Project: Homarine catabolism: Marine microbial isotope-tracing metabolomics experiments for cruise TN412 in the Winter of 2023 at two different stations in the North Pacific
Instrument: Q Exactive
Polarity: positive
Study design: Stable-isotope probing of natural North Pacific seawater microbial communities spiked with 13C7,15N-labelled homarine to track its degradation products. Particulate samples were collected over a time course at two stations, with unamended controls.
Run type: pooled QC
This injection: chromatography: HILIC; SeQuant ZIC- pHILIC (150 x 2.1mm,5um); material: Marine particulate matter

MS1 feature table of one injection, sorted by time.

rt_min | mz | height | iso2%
0.95 | 427.140 | 5.7e4 | -
0.95 | 484.898 | 5.1e4 | -
0.97 | 82.538 | 8.9e4 | -
0.97 | 297.041 | 7.2e4 | -
0.98 | 695.849 | 7.8e4 | -
0.98 | 226.905 | 7.1e4 | -
0.98 | 520.355 | 5.8e4 | -
0.98 | 160.133 | 5.0e4 | -
1.00 | 84.056 | 6.0e4 | -
1.00 | 466.887 | 5.9e4 | -
1.01 | 332.869 | 7.7e4 | -
1.01 | 119.090 | 7.2e4 | -
1.03 | 320.905 | 6.4e4 | -
1.03 | 506.880 | 4.5e4 | -
1.05 | 277.199 | 6.3e4 | -
1.05 | 253.932 | 4.2e4 | -
1.06 | 113.071 | 6.0e4 | -
1.06 | 384.403 | 5.2e4 | -
1.06 | 99.100 | 4.3e4 | -
1.08 | 448.851 | 6.5e4 | -
1.08 | 235.081 | 4.5e4 | -
1.09 | 362.023 | 9.7e4 | -
1.09 | 165.114 | 6.5e4 | -
1.09 | 742.758 | 4.8e4 | -
1.09 | 228.069 | 3.9e4 | -
1.09 | 127.073 | 3.8e4 | -
1.11 | 193.095 | 6.2e4 | -
1.11 | 184.181 | 4.5e4 | -
1.12 | 864.785 | 8.2e4 | -
1.12 | 110.097 | 8.1e4 | -
1.12 | 146.980 | 5.6e4 | -
1.14 | 342.107 | 7.9e4 | -
1.14 | 128.107 | 7.4e4 | -
1.15 | 106.972 | 6.9e4 | -
1.15 | 528.888 | 6.0e4 | -
1.15 | 67.042 | 4.5e4 | -
1.15 | 68.050 | 3.4e4 | -
1.18 | 74.061 | 1.9e5 | -
1.18 | 111.056 | 4.4e4 | -
1.20 | 185.115 | 5.7e4 | -
